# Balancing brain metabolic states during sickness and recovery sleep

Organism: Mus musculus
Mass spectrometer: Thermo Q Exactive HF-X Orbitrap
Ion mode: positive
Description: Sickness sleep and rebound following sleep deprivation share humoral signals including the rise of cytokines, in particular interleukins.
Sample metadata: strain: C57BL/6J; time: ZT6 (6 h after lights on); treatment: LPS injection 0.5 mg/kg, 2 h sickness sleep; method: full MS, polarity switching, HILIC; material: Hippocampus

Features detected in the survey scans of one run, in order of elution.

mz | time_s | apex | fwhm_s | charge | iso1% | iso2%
115.0866 | 270 | 1.9e6 | 5 | - | - | -
125.0822 | 270 | 1.9e6 | 6 | - | - | -
127.0866 | 270 | 1.9e6 | 6 | - | - | -
167.0923 | 270 | 1.9e6 | 5 | - | - | -
126.0662 | 270 | 1.8e6 | 5 | - | - | -
149.0822 | 270 | 1.8e6 | 6 | - | - | -
217.1193 | 270 | 1.8e6 | 6 | - | - | -
87.0553 | 270 | 1.7e6 | 6 | - | - | -
95.0603 | 270 | 1.6e6 | 5 | - | - | -
117.0658 | 270 | 1.6e6 | 6 | - | - | -
175.0978 | 270 | 1.5e6 | 10 | - | - | -
123.0665 | 270 | 1.5e6 | 11 | - | - | -
220.1186 | 270 | 1.5e6 | 5 | - | - | -
165.1134 | 270 | 1.5e6 | 6 | - | - | -
99.0552 | 270 | 1.5e6 | 4 | - | - | -
89.0709 | 270 | 1.5e6 | 5 | - | - | -
138.0661 | 270 | 1.4e6 | 7 | - | - | -
130.0975 | 270 | 1.4e6 | 8 | - | - | -
206.1031 | 270 | 1.1e6 | 5 | - | - | -
102.0662 | 270 | 1.1e6 | 5 | - | - | -
209.1032 | 270 | 9.2e5 | 5 | - | - | -
184.1080 | 270 | 8.3e5 | 9 | - | - | -
142.0975 | 270 | 8.1e5 | 8 | - | - | -
138.1025 | 270 | 8.1e5 | 7 | - | - | -
111.0553 | 270 | 7.4e5 | 5 | - | - | -
129.0658 | 270 | 6.9e5 | 6 | - | - | -
150.0661 | 270 | 6.5e5 | 7 | - | - | -
109.0761 | 270 | 6.1e5 | 5 | - | - | -
111.0916 | 270 | 5.9e5 | 8 | - | - | -
141.0657 | 270 | 5.9e5 | 8 | - | - | -
204.1241 | 270 | 5.9e5 | 3 | - | - | -
100.0505 | 270 | 4.9e5 | 6 | - | - | -
139.0869 | 270 | 4.9e5 | 5 | - | - | -
129.1025 | 270 | 4.3e5 | 5 | - | - | -
225.1340 | 270 | 3.0e5 | 9 | - | - | -
85.0760 | 271 | 5.4e6 | 8 | - | - | -
83.0603 | 271 | 3.1e6 | 8 | - | - | -
126.1025 | 271 | 9.6e5 | 9 | - | - | -
153.1135 | 271 | 6.8e5 | 6 | - | - | -
104.1069 | 271 | 5.9e5 | 7 | - | - | -
87.0916 | 271 | 5.3e5 | 6 | - | - | -
208.1079 | 271 | 3.5e5 | 36 | - | - | -
171.1127 | 273 | 5.1e6 | 126 | - | - | -
241.2034 | 273 | 4.5e6 | 25 | 2 | 26 | -
384.2030 | 273 | 3.2e6 | 24 | 1 | 16 | -
319.0958 | 273 | 9.1e5 | 16 | - | - | -
383.2066 | 273 | 8.1e5 | 22 | - | - | -
356.1540 | 273 | 3.0e5 | 21 | - | - | -
159.0628 | 274 | 4.1e6 | 16 | 1 | 5 | -
303.1217 | 274 | 3.6e6 | 15 | 1 | 12 | -
263.1294 | 274 | 2.7e6 | 19 | - | - | -
423.1822 | 274 | 1.8e6 | 21 | 1 | 18 | 10
137.0775 | 274 | 1.7e6 | 11 | - | - | -
297.1700 | 274 | 1.3e6 | 18 | - | - | -
137.0853 | 274 | 1.0e6 | 7 | - | - | -
302.1254 | 274 | 9.6e5 | 13 | - | - | -
447.1807 | 274 | 4.5e5 | 16 | - | - | -
445.1642 | 274 | 3.2e5 | 24 | - | - | -
187.1076 | 274 | 2.8e5 | 20 | - | - | -
451.2450 | 274 | 2.8e5 | 19 | - | - | -
160.0967 | 275 | 4.3e6 | 6 | - | - | -
228.2320 | 275 | 2.5e6 | 22 | 1 | 14 | -
137.0837 | 275 | 1.8e6 | 13 | - | - | -
137.0678 | 275 | 1.7e6 | 13 | 1 | 6 | -
112.0756 | 275 | 8.5e5 | 24 | - | - | -
154.1110 | 275 | 5.3e5 | 13 | - | - | -
156.1116 | 275 | 4.5e5 | 18 | - | - | -
424.2025 | 276 | 7.3e5 | 17 | - | - | -
215.1084 | 276 | 5.0e5 | 18 | - | - | -
137.0741 | 276 | 4.2e5 | 8 | - | - | -
442.2255 | 276 | 3.3e5 | 21 | - | - | -
158.1175 | 277 | 1.1e6 | 20 | - | - | -
262.1330 | 277 | 6.8e5 | 19 | 1 | 17 | -
266.1231 | 277 | 4.6e5 | 18 | - | - | -
129.1044 | 277 | 4.4e5 | 10 | - | - | -
186.0932 | 277 | 2.9e5 | 17 | - | - | -
98.0713 | 279 | 2.5e6 | 4 | - | - | -
80.0494 | 279 | 1.7e6 | 21 | 1 | 7 | -
255.1435 | 279 | 1.5e6 | 20 | 1 | 16 | -
113.0709 | 279 | 1.4e6 | 4 | - | - | -
140.0818 | 279 | 1.3e6 | 4 | - | - | -
82.0651 | 279 | 1.2e6 | 20 | - | - | -
73.0760 | 279 | 1.2e6 | 4 | - | - | -
112.0869 | 279 | 9.7e5 | 4 | - | - | -
84.0556 | 279 | 8.3e5 | 4 | - | - | -
245.1188 | 279 | 7.5e5 | 18 | - | - | -
528.2620 | 279 | 4.2e5 | 25 | 1 | 24 | -
240.1439 | 279 | 3.1e5 | 7 | - | - | -
203.0913 | 279 | 3.0e5 | 24 | - | - | -
160.0968 | 280 | 4.8e6 | 10 | 1 | 8 | -
425.1988 | 280 | 1.6e6 | 17 | 1 | 16 | -
89.0597 | 280 | 1.3e6 | 22 | - | - | -
166.0723 | 280 | 6.6e5 | 13 | - | - | -
136.0637 | 280 | 2.9e5 | 19 | - | - | -
304.2995 | 281 | 8.5e5 | 29 | 1 | 26 | -
283.1439 | 281 | 3.1e5 | 15 | - | - | -
264.1327 | 281 | 3.0e5 | 19 | - | - | -
299.1697 | 282 | 7.5e5 | 18 | - | - | -
137.0950 | 282 | 4.8e5 | 4 | - | - | -
137.0882 | 282 | 3.1e5 | 15 | - | - | -
125.0709 | 283 | 3.7e6 | 6 | - | - | -
402.1400 | 283 | 2.8e5 | 16 | - | - | -
194.0845 | 285 | 3.3e6 | 25 | - | - | -
130.0499 | 285 | 3.2e6 | 24 | 1 | 5 | -
137.0942 | 285 | 1.2e6 | 19 | - | - | -
258.0808 | 285 | 1.2e6 | 32 | - | - | -
281.1470 | 285 | 3.4e5 | 6 | - | - | -
257.0844 | 285 | 3.1e5 | 12 | - | - | -
456.2458 | 285 | 3.0e5 | 15 | - | - | -
182.1604 | 286 | 1.3e6 | 15 | - | - | -
129.1046 | 286 | 9.8e5 | 10 | - | - | -
137.0683 | 286 | 6.5e5 | 8 | - | - | -
212.0896 | 286 | 2.9e5 | 23 | - | - | -
267.0584 | 288 | 3.8e5 | 11 | - | - | -
125.0709 | 289 | 3.5e6 | 5 | - | - | -
113.0345 | 290 | 3.9e6 | 11 | 1 | 5 | -
218.1386 | 290 | 3.2e6 | 27 | 1 | 11 | -
245.0766 | 290 | 1.1e6 | 14 | 1 | 11 | -
205.0990 | 290 | 2.8e5 | 7 | - | - | -
190.0821 | 291 | 2.8e5 | 10 | - | - | -
102.0661 | 292 | 2.6e6 | 6 | - | - | -
130.0862 | 292 | 1.0e6 | 10 | - | - | -
229.1545 | 292 | 3.0e5 | 28 | - | - | -
98.0712 | 294 | 1.9e6 | 5 | - | - | -
101.0709 | 294 | 1.3e6 | 16 | - | - | -
85.0760 | 294 | 1.2e6 | 5 | - | - | -
112.0868 | 294 | 9.1e5 | 5 | - | - | -
140.0817 | 294 | 6.7e5 | 6 | - | - | -
110.0712 | 294 | 5.8e5 | 8 | - | - | -
73.0760 | 294 | 4.9e5 | 6 | - | - | -
84.0556 | 294 | 4.9e5 | 7 | - | - | -
97.0760 | 294 | 4.5e5 | 5 | - | - | -
122.0711 | 294 | 4.4e5 | 6 | - | - | -
175.1100 | 294 | 3.1e5 | 6 | - | - | -
136.0869 | 294 | 2.9e5 | 6 | - | - | -
121.0823 | 297 | 5.6e5 | 8 | - | - | -
331.0625 | 297 | 3.8e5 | 36 | - | - | -
102.0661 | 298 | 3.5e6 | 6 | 1 | 3 | -
122.0689 | 298 | 9.9e5 | 15 | - | - | -
121.0610 | 298 | 5.8e5 | 16 | - | - | -
111.0810 | 300 | 3.9e5 | 6 | - | - | -
330.0593 | 302 | 3.8e6 | 34 | - | - | -
159.0277 | 302 | 4.6e5 | 14 | - | - | -
240.1089 | 305 | 1.6e6 | 18 | - | - | -
104.1069 | 305 | 5.6e5 | 28 | - | - | -
273.0838 | 305 | 2.6e5 | 12 | - | - | -
121.0747 | 306 | 3.2e5 | 8 | - | - | -
98.0713 | 307 | 2.0e6 | 3 | - | - | -
302.1243 | 307 | 1.6e6 | 15 | - | - | -
112.0869 | 307 | 1.3e6 | 3 | - | - | -
140.0818 | 307 | 7.2e5 | 5 | - | - | -
122.0711 | 307 | 5.9e5 | 5 | - | - | -
197.0780 | 307 | 3.6e5 | 15 | - | - | -
163.0979 | 307 | 3.2e5 | 9 | - | - | -
209.1033 | 307 | 2.6e5 | 5 | - | - | -
85.0760 | 308 | 3.4e6 | 5 | - | - | -
194.0845 | 308 | 3.1e6 | 7 | - | - | -
99.0553 | 308 | 1.1e6 | 5 | - | - | -
110.0713 | 308 | 5.7e5 | 6 | - | - | -
97.0760 | 308 | 5.4e5 | 5 | - | - | -
128.1184 | 308 | 4.7e5 | 6 | - | - | -
139.0978 | 308 | 3.3e5 | 6 | - | - | -
101.0345 | 308 | 3.2e5 | 12 | - | - | -
125.0710 | 309 | 3.8e6 | 11 | - | - | -
137.0585 | 309 | 4.1e5 | 17 | - | - | -
312.1515 | 310 | 3.0e6 | 14 | 1 | 6 | -
132.1019 | 310 | 1.6e6 | 104 | - | - | -
158.0899 | 310 | 5.1e5 | 16 | - | - | -
176.1098 | 310 | 4.8e5 | 19 | - | - | -
129.0928 | 310 | 2.6e5 | 17 | - | - | -
303.1275 | 310 | 2.6e5 | 14 | - | - | -
111.0810 | 311 | 3.5e6 | 7 | - | - | -
138.0428 | 311 | 6.0e5 | 19 | - | - | -
135.1015 | 312 | 2.9e6 | 10 | - | - | -
103.0542 | 312 | 2.0e6 | 16 | - | - | -
114.0726 | 312 | 6.8e5 | 16 | - | - | -
152.1076 | 312 | 4.6e5 | 14 | - | - | -
73.0760 | 312 | 4.5e5 | 11 | - | - | -
370.3674 | 312 | 4.2e5 | 27 | - | - | -
131.0491 | 312 | 3.9e5 | 15 | - | - | -
128.1013 | 314 | 2.6e6 | 16 | - | - | -
118.0650 | 314 | 5.8e5 | 21 | - | - | -
144.0808 | 314 | 2.8e5 | 19 | - | - | -
402.1753 | 314 | 2.7e5 | 17 | - | - | -
140.0793 | 315 | 8.2e5 | 16 | - | - | -
107.0491 | 315 | 4.0e5 | 17 | - | - | -
212.0712 | 315 | 3.6e5 | 20 | - | - | -
166.0899 | 315 | 3.6e5 | 17 | - | - | -
176.1077 | 315 | 3.5e5 | 16 | - | - | -
176.1205 | 315 | 2.6e5 | 12 | - | - | -
387.2007 | 316 | 3.3e5 | 16 | - | - | -
159.0651 | 316 | 3.3e5 | 71 | - | - | -
219.0974 | 317 | 3.9e6 | 24 | 1 | 10 | -
189.0869 | 317 | 2.3e6 | 8 | - | - | -
113.0709 | 317 | 7.6e5 | 7 | - | - | -
176.1179 | 317 | 7.1e5 | 17 | - | - | -
129.1099 | 317 | 5.8e5 | 18 | - | - | -
412.2023 | 317 | 4.9e5 | 16 | - | - | -
194.0845 | 318 | 5.1e6 | 12 | - | - | -
85.0760 | 319 | 2.1e6 | 5 | - | - | -
83.0603 | 319 | 1.6e6 | 12 | - | - | -
98.0712 | 319 | 1.6e6 | 6 | - | - | -
84.0556 | 319 | 8.4e5 | 6 | - | - | -
112.0868 | 319 | 8.3e5 | 6 | - | - | -
110.0712 | 319 | 6.2e5 | 6 | - | - | -
103.0865 | 319 | 5.9e5 | 9 | - | - | -
212.0885 | 319 | 5.3e5 | 23 | - | - | -
97.0760 | 319 | 4.4e5 | 7 | - | - | -
184.0604 | 319 | 3.2e5 | 24 | - | - | -
122.0712 | 319 | 3.0e5 | 11 | - | - | -
87.0553 | 319 | 2.9e5 | 18 | - | - | -
136.0869 | 319 | 2.6e5 | 11 | - | - | -
128.0818 | 319 | 2.6e5 | 8 | - | - | -
489.3973 | 322 | 3.1e5 | 82 | - | - | -
383.3149 | 322 | 3.1e5 | 120 | - | - | -
119.0702 | 323 | 1.2e6 | 42 | - | - | -
83.0491 | 323 | 7.9e5 | 47 | - | - | -
545.4599 | 323 | 4.0e5 | 104 | - | - | -
169.0843 | 323 | 3.2e5 | 18 | - | - | -
154.1073 | 324 | 2.0e6 | 48 | 1 | 5 | -
237.0966 | 324 | 2.0e6 | 26 | 1 | 11 | -
122.0811 | 324 | 1.4e6 | 20 | - | - | -
254.1231 | 324 | 8.9e5 | 24 | 1 | 11 | -
71.0491 | 324 | 4.3e5 | 49 | - | - | -
144.1019 | 326 | 9.1e5 | 23 | - | - | -
219.0862 | 328 | 3.5e6 | 25 | 1 | 8 | -
125.0709 | 329 | 4.6e6 | 37 | - | - | -
130.0498 | 329 | 4.0e6 | 27 | - | - | -
714.4677 | 329 | 4.9e5 | 83 | - | - | -
259.0784 | 329 | 4.6e5 | 24 | - | - | -
129.0658 | 331 | 2.8e5 | 31 | - | - | -
135.1015 | 332 | 2.9e6 | 51 | - | - | -
190.0902 | 332 | 4.7e5 | 25 | - | - | -
340.1597 | 332 | 2.8e5 | 22 | - | - | -
129.1102 | 333 | 5.4e5 | 108 | - | - | -
212.1197 | 333 | 5.0e5 | 10 | 1 | 13 | -
124.0967 | 334 | 2.1e6 | 43 | - | - | -
172.0603 | 334 | 4.9e5 | 28 | - | - | -
344.3518 | 334 | 4.1e5 | 22 | 1 | 23 | -
240.1420 | 335 | 5.6e5 | 201 | - | - | -
98.0712 | 337 | 2.4e6 | 5 | - | - | -
101.0709 | 337 | 1.9e6 | 6 | - | - | -
73.0759 | 337 | 1.2e6 | 5 | - | - | -
112.0868 | 337 | 9.0e5 | 5 | - | - | -
140.0818 | 337 | 8.2e5 | 5 | - | - | -
84.0556 | 337 | 6.6e5 | 5 | - | - | -
193.1334 | 337 | 4.7e5 | 199 | - | - | -
97.0760 | 337 | 4.2e5 | 9 | - | - | -
89.0709 | 337 | 4.0e5 | 5 | - | - | -
292.1498 | 337 | 2.7e5 | 22 | - | - | -
190.1072 | 339 | 1.6e6 | 32 | - | - | -
280.1387 | 340 | 3.5e5 | 14 | - | - | -
381.0703 | 340 | 2.6e5 | 23 | - | - | -
139.1190 | 341 | 2.9e6 | 7 | - | - | -
228.0976 | 341 | 3.2e5 | 15 | - | - | -
130.0498 | 342 | 3.4e6 | 15 | - | - | -
212.0888 | 344 | 5.8e5 | 35 | - | - | -
205.1263 | 345 | 4.6e6 | 10 | - | - | -
98.0712 | 345 | 2.4e6 | 5 | - | - | -
85.0760 | 345 | 1.7e6 | 5 | - | - | -
112.0869 | 345 | 1.4e6 | 5 | - | - | -
110.0713 | 345 | 1.1e6 | 6 | - | - | -
140.0818 | 345 | 7.2e5 | 5 | - | - | -
122.0713 | 345 | 7.1e5 | 6 | - | - | -
103.0866 | 345 | 6.8e5 | 5 | - | - | -
151.0970 | 345 | 5.6e5 | 5 | - | - | -
179.0927 | 345 | 5.4e5 | 8 | - | - | -
97.0760 | 345 | 5.2e5 | 6 | - | - | -
136.0869 | 345 | 4.1e5 | 11 | - | - | -
125.0821 | 345 | 4.0e5 | 6 | - | - | -
95.0603 | 345 | 3.8e5 | 27 | - | - | -
204.1166 | 345 | 3.5e5 | 12 | - | - | -
148.0603 | 347 | 8.3e5 | 18 | - | - | -
262.1160 | 347 | 3.6e5 | 16 | - | - | -
86.0964 | 348 | 1.2e6 | 6 | - | - | -
92.1102 | 349 | 2.4e6 | 6 | - | - | -
204.1150 | 349 | 2.7e5 | 6 | - | - | -
262.1645 | 351 | 1.8e6 | 16 | - | - | -
241.1543 | 352 | 1.4e6 | 97 | - | - | -
204.1167 | 352 | 6.5e5 | 10 | - | - | -
125.0708 | 353 | 3.9e6 | 16 | - | - | -
157.0607 | 354 | 2.0e6 | 24 | - | - | -
85.0283 | 354 | 1.7e6 | 10 | - | - | -
98.0712 | 354 | 6.6e5 | 7 | - | - | -
126.0660 | 354 | 3.8e5 | 7 | - | - | -
169.1222 | 354 | 3.7e5 | 99 | - | - | -
383.2170 | 354 | 2.7e5 | 134 | - | - | -
322.1061 | 356 | 1.2e6 | 19 | - | - | -
201.0868 | 356 | 3.8e5 | 19 | - | - | -
111.0552 | 356 | 2.8e5 | 32 | - | - | -
118.0892 | 357 | 2.6e5 | 7 | - | - | -
112.0504 | 358 | 1.5e6 | 12 | - | - | -
204.0986 | 358 | 1.1e6 | 7 | - | - | -
212.0888 | 358 | 9.6e5 | 14 | - | - | -
132.0892 | 358 | 4.8e5 | 15 | - | - | -
118.0834 | 358 | 4.4e5 | 14 | - | - | -
159.0651 | 358 | 3.6e5 | 180 | - | - | -
138.1156 | 359 | 2.7e6 | 14 | - | - | -
204.1171 | 359 | 1.5e6 | 8 | - | - | -
204.1002 | 360 | 1.4e6 | 11 | - | - | -
204.1458 | 360 | 1.4e6 | 12 | - | - | -
83.0603 | 360 | 5.8e5 | 11 | - | - | -
204.1318 | 360 | 4.0e5 | 15 | - | - | -
129.1273 | 360 | 2.8e5 | 20 | - | - | -
212.1043 | 360 | 2.7e5 | 19 | - | - | -
204.1386 | 360 | 2.7e5 | 15 | - | - | -
343.1890 | 360 | 2.6e5 | 15 | - | - | -
133.1051 | 361 | 3.1e6 | 11 | 1 | 6 | -
85.0283 | 361 | 2.6e6 | 8 | - | - | -
205.1205 | 361 | 6.3e5 | 16 | - | - | -
139.1319 | 361 | 6.2e5 | 12 | - | - | -
139.1119 | 361 | 3.7e5 | 21 | - | - | -
144.1018 | 362 | 6.9e5 | 16 | - | - | -
195.0877 | 362 | 5.9e5 | 54 | - | - | -
118.0886 | 362 | 5.5e5 | 9 | - | - | -
132.1047 | 362 | 4.8e5 | 10 | - | - | -
132.0901 | 362 | 3.6e5 | 15 | - | - | -
370.2330 | 362 | 2.8e5 | 16 | - | - | -
201.0521 | 363 | 3.6e6 | 6 | - | - | -
125.0708 | 365 | 3.6e6 | 6 | - | - | -
84.0443 | 365 | 1.0e6 | 16 | - | - | -
145.0494 | 365 | 8.9e5 | 16 | - | - | -
332.1463 | 365 | 6.0e5 | 24 | - | - | -
204.1302 | 365 | 5.9e5 | 14 | - | - | -
118.0762 | 365 | 4.9e5 | 12 | - | - | -
127.0752 | 365 | 4.0e5 | 55 | - | - | -
204.1063 | 365 | 3.7e5 | 6 | - | - | -
129.1046 | 366 | 3.7e5 | 7 | - | - | -
116.0705 | 367 | 9.2e5 | 16 | - | - | -
212.0895 | 367 | 7.6e5 | 19 | - | - | -
144.1382 | 367 | 4.3e5 | 16 | - | - | -
257.1492 | 367 | 2.7e5 | 18 | - | - | -
223.0340 | 368 | 8.6e5 | 24 | - | - | -
304.1151 | 368 | 5.3e5 | 15 | - | - | -
147.0803 | 368 | 2.7e5 | 60 | - | - | -
279.0292 | 369 | 3.4e5 | 16 | - | - | -
276.1954 | 370 | 5.3e5 | 205 | - | - | -
125.0709 | 371 | 3.5e6 | 6 | - | - | -
186.1124 | 371 | 2.6e5 | 18 | - | - | -
83.0603 | 373 | 9.8e5 | 43 | - | - | -
98.0713 | 373 | 9.0e5 | 5 | - | - | -
112.0869 | 373 | 7.5e5 | 5 | - | - | -
110.0713 | 373 | 7.5e5 | 9 | - | - | -
137.0582 | 373 | 5.3e5 | 6 | - | - | -
84.0556 | 373 | 4.9e5 | 6 | - | - | -
140.0817 | 373 | 3.3e5 | 8 | - | - | -
190.1072 | 374 | 3.0e6 | 17 | - | - | -
137.0324 | 374 | 7.1e5 | 6 | - | - | -
135.1015 | 375 | 2.7e6 | 9 | - | - | -
372.1508 | 375 | 2.2e6 | 15 | 1 | 14 | -
212.0986 | 375 | 2.1e6 | 6 | - | - | -
130.0862 | 375 | 7.9e5 | 24 | - | - | -
215.0941 | 375 | 4.2e5 | 57 | - | - | -
241.1197 | 375 | 2.8e5 | 12 | - | - | -
212.1016 | 376 | 9.5e5 | 6 | - | - | -
137.0595 | 376 | 6.6e5 | 14 | - | - | -
195.1227 | 376 | 4.3e5 | 55 | - | - | -
137.0416 | 376 | 2.7e5 | 8 | - | - | -
352.1233 | 377 | 3.1e5 | 23 | - | - | -
559.1499 | 377 | 3.1e5 | 9 | - | - | -
67.2707 | 377 | 2.9e5 | 14 | - | - | -
138.0543 | 377 | 2.9e5 | 7 | - | - | -
138.0428 | 378 | 1.6e6 | 12 | - | - | -
537.1679 | 378 | 1.5e6 | 9 | 1 | 16 | -
291.0695 | 378 | 1.2e6 | 15 | 1 | 14 | -
125.0709 | 379 | 3.5e6 | 16 | - | - | -
407.1992 | 379 | 1.9e6 | 11 | 1 | 12 | -
144.9821 | 379 | 1.2e6 | 87 | - | - | -
339.1635 | 379 | 1.1e6 | 23 | - | - | -
400.1821 | 379 | 7.6e5 | 12 | - | - | -
307.0435 | 379 | 6.4e5 | 14 | - | - | -
173.0920 | 379 | 4.2e5 | 25 | - | - | -
172.0967 | 379 | 4.1e5 | 131 | - | - | -
270.0849 | 379 | 3.3e5 | 12 | - | - | -
141.1232 | 379 | 3.1e5 | 12 | - | - | -
480.1750 | 379 | 3.1e5 | 11 | - | - | -
377.2503 | 379 | 3.0e5 | 16 | - | - | -
110.0348 | 379 | 2.8e5 | 12 | - | - | -
210.1335 | 380 | 2.3e6 | 166 | - | - | -
175.0713 | 380 | 1.1e6 | 21 | - | - | -
350.2063 | 380 | 4.5e5 | 15 | - | - | -
91.1068 | 380 | 4.5e5 | 14 | - | - | -
74.0866 | 380 | 3.0e5 | 12 | - | - | -
212.1188 | 382 | 9.2e5 | 15 | - | - | -
139.1323 | 382 | 5.6e5 | 15 | - | - | -
139.1065 | 382 | 3.6e5 | 11 | - | - | -
139.1230 | 383 | 3.8e5 | 10 | - | - | -
135.1015 | 384 | 2.8e6 | 6 | - | - | -
158.0678 | 384 | 1.9e6 | 5 | - | - | -
139.1222 | 384 | 4.8e5 | 15 | - | - | -
86.0964 | 385 | 3.5e6 | 6 | - | - | -
392.1479 | 385 | 1.0e6 | 8 | 1 | 15 | -
424.1522 | 385 | 3.9e5 | 8 | - | - | -
133.0720 | 385 | 3.1e5 | 11 | - | - | -
156.0674 | 386 | 5.1e5 | 11 | - | - | -
156.0873 | 386 | 5.1e5 | 6 | - | - | -
146.9803 | 386 | 4.8e5 | 88 | - | - | -
356.1166 | 386 | 3.3e5 | 8 | - | - | -
133.0317 | 387 | 4.8e6 | 6 | - | - | -
190.1073 | 387 | 3.8e6 | 8 | - | - | -
